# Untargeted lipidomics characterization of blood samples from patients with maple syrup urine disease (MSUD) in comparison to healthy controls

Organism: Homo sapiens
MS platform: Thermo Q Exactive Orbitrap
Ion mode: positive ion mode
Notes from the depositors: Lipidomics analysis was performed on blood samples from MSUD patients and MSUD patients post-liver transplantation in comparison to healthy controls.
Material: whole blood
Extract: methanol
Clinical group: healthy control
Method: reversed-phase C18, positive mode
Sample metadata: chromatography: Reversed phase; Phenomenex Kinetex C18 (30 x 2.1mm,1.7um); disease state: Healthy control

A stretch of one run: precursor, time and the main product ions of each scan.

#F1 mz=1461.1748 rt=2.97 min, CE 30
(103.123, 4) (110.110, 5) (184.074, 100) (221.774, 4) (392.397, 5)
(411.136, 4) (616.028, 5) (665.573, 5) (697.717, 5)

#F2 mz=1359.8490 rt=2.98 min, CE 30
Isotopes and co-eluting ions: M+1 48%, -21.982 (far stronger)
(152.018, 12) (171.907, 12) (191.211, 12) (207.782, 16) (584.679, 14)
(838.202, 14) (846.230, 14) (994.704, 52) (1156.754, 21) (1359.844, 100)

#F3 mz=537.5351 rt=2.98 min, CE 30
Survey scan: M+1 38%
(281.295, 25) (282.279, 100) (299.306, 23)

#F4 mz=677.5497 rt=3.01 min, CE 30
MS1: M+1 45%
(81.071, 6) (151.886, 3) (383.331, 100) (503.420, 3) (617.177, 7)

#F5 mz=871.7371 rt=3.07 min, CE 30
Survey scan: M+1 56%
(86.097, 4) (184.074, 100)

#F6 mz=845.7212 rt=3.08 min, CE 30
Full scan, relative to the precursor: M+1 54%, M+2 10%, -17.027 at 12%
(86.097, 4) (184.074, 100)

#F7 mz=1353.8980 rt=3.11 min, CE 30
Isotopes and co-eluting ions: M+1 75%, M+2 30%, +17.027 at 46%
(121.934, 6) (126.055, 24) (128.110, 6) (138.056, 8) (155.029, 6)
(180.783, 6) (184.074, 14) (186.076, 16) (204.087, 24) (252.269, 13)
(264.268, 100) (265.187, 8) (278.283, 35) (292.301, 9) (503.112, 7)
(552.322, 8) (628.634, 8) (646.649, 25) (1300.312, 9)

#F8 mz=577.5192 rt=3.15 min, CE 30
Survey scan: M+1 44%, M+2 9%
(55.055, 14) (57.071, 93) (67.055, 39) (69.071, 57) (71.087, 62)
(81.071, 61) (83.086, 63) (85.102, 46) (93.071, 14) (95.086, 100)
(97.102, 43) (99.117, 10) (107.086, 10) (109.102, 44) (111.117, 16)
(121.102, 26) (123.117, 33) (135.117, 36) (137.133, 10) (149.132, 17)
(236.237, 29) (239.238, 15) (260.849, 10) (264.270, 58) (265.274, 49)
(282.279, 12) (364.792, 10) (577.519, 95)

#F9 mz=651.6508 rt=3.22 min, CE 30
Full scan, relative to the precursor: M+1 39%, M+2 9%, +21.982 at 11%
(59.062, 100) (62.950, 4) (71.910, 4) (264.269, 8) (265.273, 21)
(266.276, 8) (340.351, 5)

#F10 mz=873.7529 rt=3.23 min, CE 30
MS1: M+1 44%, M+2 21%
(79.999, 6) (82.076, 6) (184.074, 100) (231.878, 7) (281.708, 7)
(460.153, 7) (545.980, 8) (579.743, 9)

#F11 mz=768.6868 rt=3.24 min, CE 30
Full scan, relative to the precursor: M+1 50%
(88.113, 100)

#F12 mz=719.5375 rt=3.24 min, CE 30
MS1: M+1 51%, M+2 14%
(55.055, 66) (88.113, 86) (173.955, 71) (184.073, 85) (331.294, 83)
(424.820, 87) (489.567, 85) (578.521, 100)

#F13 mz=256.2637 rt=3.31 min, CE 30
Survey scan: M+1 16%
(86.102, 6) (88.076, 7) (256.263, 100)

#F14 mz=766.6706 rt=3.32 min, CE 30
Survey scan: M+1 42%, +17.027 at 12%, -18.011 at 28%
(88.113, 100) (102.128, 84) (184.074, 9) (267.224, 6)

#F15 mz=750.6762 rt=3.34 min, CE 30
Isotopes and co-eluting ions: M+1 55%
(88.113, 100)

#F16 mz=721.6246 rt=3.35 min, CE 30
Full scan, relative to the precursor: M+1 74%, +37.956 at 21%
(59.061, 100) (88.113, 7)

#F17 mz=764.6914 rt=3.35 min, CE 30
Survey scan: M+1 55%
(60.082, 3) (102.128, 100)

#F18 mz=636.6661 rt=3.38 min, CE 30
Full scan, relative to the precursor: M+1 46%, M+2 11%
(57.071, 4) (69.071, 4) (83.086, 5) (97.102, 5) (268.300, 100)
(286.310, 11) (368.389, 28) (618.655, 26)

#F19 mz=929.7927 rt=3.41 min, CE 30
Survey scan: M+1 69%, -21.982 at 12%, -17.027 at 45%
(80.079, 7) (145.920, 9) (184.074, 100) (185.077, 11) (315.791, 9)
(380.355, 8) (450.669, 9) (481.173, 9)

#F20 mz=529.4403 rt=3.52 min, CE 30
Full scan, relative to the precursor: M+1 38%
(88.113, 21) (102.128, 100) (113.085, 4) (347.147, 5)

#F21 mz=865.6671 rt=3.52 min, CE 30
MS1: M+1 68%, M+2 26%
(88.113, 100) (89.116, 5) (102.128, 4)

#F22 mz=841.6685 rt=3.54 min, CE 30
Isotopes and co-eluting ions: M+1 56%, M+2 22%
(184.074, 100) (191.109, 29) (222.920, 26) (308.886, 27) (459.912, 25)
(476.088, 27) (539.878, 26)

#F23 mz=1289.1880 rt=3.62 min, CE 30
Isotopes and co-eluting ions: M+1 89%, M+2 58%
(97.916, 12) (147.116, 13) (203.178, 15) (369.352, 100) (378.708, 14)
(564.096, 15) (627.645, 14) (1199.401, 15)

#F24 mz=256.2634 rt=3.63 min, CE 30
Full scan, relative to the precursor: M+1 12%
(68.069, 5) (82.017, 5) (102.092, 6) (194.010, 10) (256.264, 100)

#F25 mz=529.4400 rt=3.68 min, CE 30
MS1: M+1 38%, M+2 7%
(75.105, 4) (88.113, 15) (102.128, 100) (457.979, 5)

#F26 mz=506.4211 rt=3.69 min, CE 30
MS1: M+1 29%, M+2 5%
(57.143, 4) (58.588, 4) (59.232, 4) (70.678, 4) (81.535, 4)
(88.113, 100) (89.061, 7) (91.551, 11) (92.298, 5) (101.864, 5)
(144.689, 5) (161.327, 5) (219.467, 6)

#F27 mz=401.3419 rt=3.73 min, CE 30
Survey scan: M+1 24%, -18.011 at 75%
(77.073, 16) (119.050, 17) (227.909, 19) (401.341, 100)

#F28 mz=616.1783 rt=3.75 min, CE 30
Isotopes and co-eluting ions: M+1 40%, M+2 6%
(60.921, 44) (61.021, 36) (103.056, 42) (123.948, 43) (181.076, 46)
(195.161, 49) (212.112, 47) (321.178, 50) (426.754, 47) (616.180, 100)

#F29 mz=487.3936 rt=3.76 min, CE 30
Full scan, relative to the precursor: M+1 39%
(55.821, 6) (72.856, 9) (88.113, 100) (91.551, 14) (91.556, 12)
(102.128, 59) (107.268, 7) (252.445, 7) (392.301, 7) (423.607, 7)

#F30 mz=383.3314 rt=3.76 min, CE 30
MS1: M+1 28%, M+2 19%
(59.040, 17) (69.965, 18) (136.941, 37) (198.918, 22) (233.161, 23)
(330.203, 21) (372.317, 20) (383.331, 100)

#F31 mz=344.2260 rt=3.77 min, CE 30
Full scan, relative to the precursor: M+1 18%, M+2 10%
(91.552, 19) (102.092, 3) (241.234, 4) (284.295, 100)

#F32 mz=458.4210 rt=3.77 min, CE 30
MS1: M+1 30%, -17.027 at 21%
(51.099, 9) (52.161, 8) (52.619, 9) (53.275, 8) (59.061, 18)
(64.331, 9) (65.049, 11) (88.113, 100) (91.553, 64) (166.449, 13)

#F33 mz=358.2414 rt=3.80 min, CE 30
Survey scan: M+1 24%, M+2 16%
(53.189, 23) (63.515, 26) (88.113, 33) (91.552, 100) (92.927, 32)
(96.084, 26)

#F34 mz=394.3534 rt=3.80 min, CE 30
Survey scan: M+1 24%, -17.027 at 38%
(57.071, 45) (71.086, 48) (89.060, 100) (111.091, 51) (112.913, 58)
(112.933, 43) (183.895, 50) (209.117, 94) (250.257, 45) (251.073, 65)

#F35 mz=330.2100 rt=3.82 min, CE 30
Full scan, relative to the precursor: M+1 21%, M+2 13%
(66.052, 77) (79.037, 79) (125.091, 100) (181.935, 81) (183.025, 89)
(223.035, 84) (302.828, 83)

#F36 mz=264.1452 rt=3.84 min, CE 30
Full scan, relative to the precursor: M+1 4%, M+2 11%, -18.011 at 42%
(57.071, 27) (116.053, 70) (172.115, 100) (230.970, 36) (251.716, 36)

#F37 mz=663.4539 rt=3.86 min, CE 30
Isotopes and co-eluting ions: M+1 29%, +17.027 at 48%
(71.422, 63) (74.495, 66) (88.365, 67) (97.839, 62) (105.678, 58)
(115.076, 66) (115.721, 62) (140.540, 61) (185.293, 74) (189.880, 65)
(206.510, 64) (495.270, 100)

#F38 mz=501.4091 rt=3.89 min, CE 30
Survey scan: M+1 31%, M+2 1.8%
(88.113, 90) (102.128, 100) (135.003, 4) (217.818, 4)

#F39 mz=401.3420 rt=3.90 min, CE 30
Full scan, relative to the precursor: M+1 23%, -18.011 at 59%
(81.071, 17) (95.086, 20) (100.950, 16) (119.050, 30) (131.999, 18)
(163.113, 22) (220.118, 18) (361.224, 22) (401.342, 100)

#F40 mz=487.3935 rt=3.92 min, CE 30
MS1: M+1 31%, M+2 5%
(54.312, 4) (62.448, 5) (64.743, 5) (70.182, 5) (75.410, 5)
(75.679, 6) (83.694, 5) (86.795, 6) (88.113, 100) (102.128, 46)
(104.717, 5) (115.235, 5) (168.326, 6) (233.394, 6)

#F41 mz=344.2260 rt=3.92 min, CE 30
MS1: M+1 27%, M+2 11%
(112.863, 3) (241.237, 5) (284.295, 100)

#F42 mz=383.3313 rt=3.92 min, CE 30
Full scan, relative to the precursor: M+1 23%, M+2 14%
(71.936, 21) (181.012, 21) (309.991, 23) (383.331, 100)

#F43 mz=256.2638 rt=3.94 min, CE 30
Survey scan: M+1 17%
(87.947, 4) (88.076, 9) (102.092, 7) (149.191, 5) (163.823, 4)
(177.056, 4) (194.010, 10) (256.264, 100)

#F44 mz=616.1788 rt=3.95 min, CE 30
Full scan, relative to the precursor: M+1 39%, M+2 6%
(55.017, 48) (109.001, 72) (252.055, 67) (616.173, 100)

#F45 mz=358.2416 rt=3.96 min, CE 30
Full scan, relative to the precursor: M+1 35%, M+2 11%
(56.050, 63) (88.113, 100) (210.054, 76) (296.757, 76)

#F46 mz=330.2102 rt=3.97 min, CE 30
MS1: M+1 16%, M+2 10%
(58.140, 66) (58.455, 71) (91.551, 100) (91.555, 99) (105.082, 94)
(109.237, 72) (118.733, 74) (226.081, 87) (245.476, 92)

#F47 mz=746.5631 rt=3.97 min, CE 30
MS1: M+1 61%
(61.925, 65) (249.807, 100) (329.667, 89) (437.154, 95)

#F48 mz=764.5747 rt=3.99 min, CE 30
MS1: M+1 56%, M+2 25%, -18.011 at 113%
(61.084, 16) (102.128, 100) (118.150, 16) (119.045, 15) (129.106, 19)
(197.804, 19) (337.045, 19) (564.295, 21)

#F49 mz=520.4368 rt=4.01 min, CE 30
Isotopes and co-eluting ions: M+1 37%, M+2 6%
(100.098, 23) (102.128, 100) (112.859, 24) (181.861, 24) (227.256, 25)
(235.047, 24) (476.874, 26)

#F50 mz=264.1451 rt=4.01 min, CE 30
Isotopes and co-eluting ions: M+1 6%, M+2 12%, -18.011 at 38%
(95.016, 31) (107.925, 35) (116.053, 46) (162.042, 43) (165.102, 34)
(172.116, 100) (204.088, 38)

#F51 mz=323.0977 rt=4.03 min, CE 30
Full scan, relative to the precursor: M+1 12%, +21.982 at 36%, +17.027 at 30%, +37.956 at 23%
(62.479, 86) (65.270, 82) (67.429, 84) (68.628, 75) (76.134, 79)
(79.658, 78) (89.807, 81) (91.555, 100) (145.962, 91) (156.787, 96)
(183.368, 98) (198.898, 92) (300.612, 100)
